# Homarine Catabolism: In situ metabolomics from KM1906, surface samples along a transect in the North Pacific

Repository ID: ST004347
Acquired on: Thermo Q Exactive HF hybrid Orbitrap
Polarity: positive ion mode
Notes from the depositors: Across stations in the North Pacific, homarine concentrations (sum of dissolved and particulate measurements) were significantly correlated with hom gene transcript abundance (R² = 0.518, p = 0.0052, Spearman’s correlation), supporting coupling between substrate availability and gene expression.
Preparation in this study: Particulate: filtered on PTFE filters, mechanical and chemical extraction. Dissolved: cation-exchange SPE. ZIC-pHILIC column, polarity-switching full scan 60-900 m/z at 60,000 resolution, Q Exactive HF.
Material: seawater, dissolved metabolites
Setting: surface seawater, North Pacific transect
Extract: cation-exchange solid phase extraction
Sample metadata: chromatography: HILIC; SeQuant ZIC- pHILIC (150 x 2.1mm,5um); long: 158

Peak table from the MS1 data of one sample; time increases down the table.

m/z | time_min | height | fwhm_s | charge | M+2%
597.959 | 14.46 | 8.3e4 | 13 | - | -
593.004 | 14.46 | 6.9e4 | 11 | - | -
712.953 | 14.46 | 5.4e4 | 12 | - | -
478.010 | 14.46 | 5.2e4 | 12 | - | -
717.909 | 14.46 | 4.7e4 | 15 | - | -
292.942 | 14.46 | 4.3e4 | 21 | - | -
707.998 | 14.46 | 3.7e4 | 9 | - | -
250.018 | 14.46 | 1.8e4 | 14 | - | -
197.154 | 14.46 | 1.5e4 | 30 | - | -
97.051 | 14.46 | 1.5e4 | 20 | - | -
251.991 | 14.48 | 5.8e4 | 230 | - | -
607.870 | 14.48 | 4.5e4 | 17 | - | -
481.904 | 14.48 | 3.5e4 | 14 | - | -
366.910 | 14.48 | 3.1e4 | 18 | - | -
330.954 | 14.48 | 2.2e4 | 17 | - | -
827.947 | 14.48 | 2.0e4 | 9 | - | -
727.819 | 14.48 | 2.0e4 | 16 | - | -
369.967 | 14.48 | 1.9e4 | 11 | - | -
176.962 | 14.48 | 1.8e4 | 29 | - | -
256.165 | 14.48 | 1.7e4 | 15 | - | -
440.993 | 14.48 | 1.6e4 | 9 | - | -
560.943 | 14.48 | 1.6e4 | 12 | - | -
416.374 | 14.48 | 1.5e4 | 48 | - | -
235.951 | 14.49 | 6.0e4 | 20 | - | -
333.969 | 14.49 | 2.4e4 | 20 | - | -
445.949 | 14.49 | 2.2e4 | 19 | - | -
675.937 | 14.49 | 1.9e4 | 12 | - | -
447.347 | 14.49 | 1.7e4 | 46 | - | -
398.812 | 14.49 | 1.7e4 | 7 | - | -
711.892 | 14.49 | 1.5e4 | 7 | - | -
140.107 | 14.49 | 1.4e4 | 34 | - | -
412.891 | 14.51 | 2.8e4 | 23 | - | -
159.022 | 14.51 | 1.7e4 | 10 | - | -
198.934 | 14.51 | 1.7e4 | 18 | - | -
211.005 | 14.51 | 1.5e4 | 13 | - | -
158.118 | 14.51 | 1.5e4 | 19 | - | -
492.876 | 14.53 | 3.9e4 | 19 | - | -
601.853 | 14.53 | 2.9e4 | 14 | - | -
158.913 | 14.53 | 2.8e4 | 30 | - | -
335.910 | 14.53 | 2.1e4 | 23 | - | -
139.979 | 14.53 | 1.8e4 | 17 | - | -
606.808 | 14.53 | 1.6e4 | 16 | - | -
401.870 | 14.53 | 1.6e4 | 6 | - | -
360.181 | 14.53 | 1.5e4 | 10 | - | -
565.897 | 14.53 | 1.5e4 | 13 | - | -
377.882 | 14.54 | 4.9e4 | 21 | - | -
264.884 | 14.54 | 3.5e4 | 14 | - | -
417.847 | 14.54 | 3.0e4 | 8 | - | -
405.914 | 14.54 | 3.0e4 | 21 | - | -
73.040 | 14.54 | 1.7e4 | 93 | - | -
195.122 | 14.54 | 1.5e4 | 27 | - | -
285.964 | 14.56 | 6.9e4 | 24 | - | -
218.975 | 14.56 | 5.5e4 | 28 | - | -
502.787 | 14.56 | 3.2e4 | 7 | - | -
497.831 | 14.56 | 3.1e4 | 7 | - | -
404.819 | 14.56 | 3.0e4 | 5 | - | -
371.865 | 14.56 | 2.6e4 | 9 | - | -
618.804 | 14.56 | 2.0e4 | 6 | - | -
380.885 | 14.56 | 1.7e4 | 20 | - | -
295.973 | 14.56 | 1.6e4 | 38 | - | -
212.212 | 14.56 | 1.6e4 | 33 | - | -
89.060 | 14.56 | 1.5e4 | 17 | - | -
223.977 | 14.57 | 6.0e4 | 274 | - | -
297.898 | 14.57 | 3.4e4 | 10 | - | -
261.943 | 14.57 | 2.3e4 | 9 | - | -
455.859 | 14.57 | 2.0e4 | 21 | - | -
178.123 | 14.57 | 1.7e4 | 102 | - | -
460.815 | 14.59 | 2.2e4 | 9 | - | -
166.916 | 14.59 | 2.1e4 | 10 | - | -
493.900 | 14.59 | 1.8e4 | 9 | - | -
211.108 | 14.59 | 1.6e4 | 9 | - | -
217.941 | 14.59 | 1.5e4 | 5 | - | -
284.870 | 14.61 | 8.2e4 | 7 | - | -
240.956 | 14.61 | 5.5e4 | 10 | - | -
239.923 | 14.61 | 4.9e4 | 7 | - | -
180.894 | 14.61 | 4.2e4 | 7 | - | -
378.906 | 14.61 | 4.2e4 | 27 | - | -
300.928 | 14.61 | 3.6e4 | 21 | - | -
520.355 | 14.61 | 3.0e4 | 8 | - | -
319.880 | 14.61 | 2.7e4 | 7 | - | -
306.852 | 14.61 | 2.3e4 | 7 | - | -
224.979 | 14.61 | 2.1e4 | 9 | - | -
205.947 | 14.61 | 2.0e4 | 17 | - | -
149.117 | 14.61 | 1.9e4 | 34 | - | -
202.997 | 14.61 | 1.5e4 | 9 | - | -
419.881 | 14.61 | 1.5e4 | 4 | - | -
204.913 | 14.62 | 5.4e4 | 13 | - | -
498.855 | 14.62 | 4.5e4 | 12 | - | -
442.860 | 14.62 | 2.2e4 | 9 | - | -
576.833 | 14.62 | 1.9e4 | 10 | - | -
354.051 | 14.62 | 1.8e4 | 26 | - | -
613.849 | 14.62 | 1.7e4 | 7 | - | -
199.930 | 14.62 | 1.7e4 | 9 | - | -
238.888 | 14.62 | 1.6e4 | 9 | - | -
223.945 | 14.62 | 1.5e4 | 9 | - | -
66.035 | 14.62 | 1.5e4 | 44 | - | -
420.878 | 14.64 | 4.6e4 | 10 | - | -
342.900 | 14.64 | 2.9e4 | 11 | - | -
360.868 | 14.64 | 1.5e4 | 11 | - | -
93.045 | 14.65 | 2.0e4 | 99 | - | -
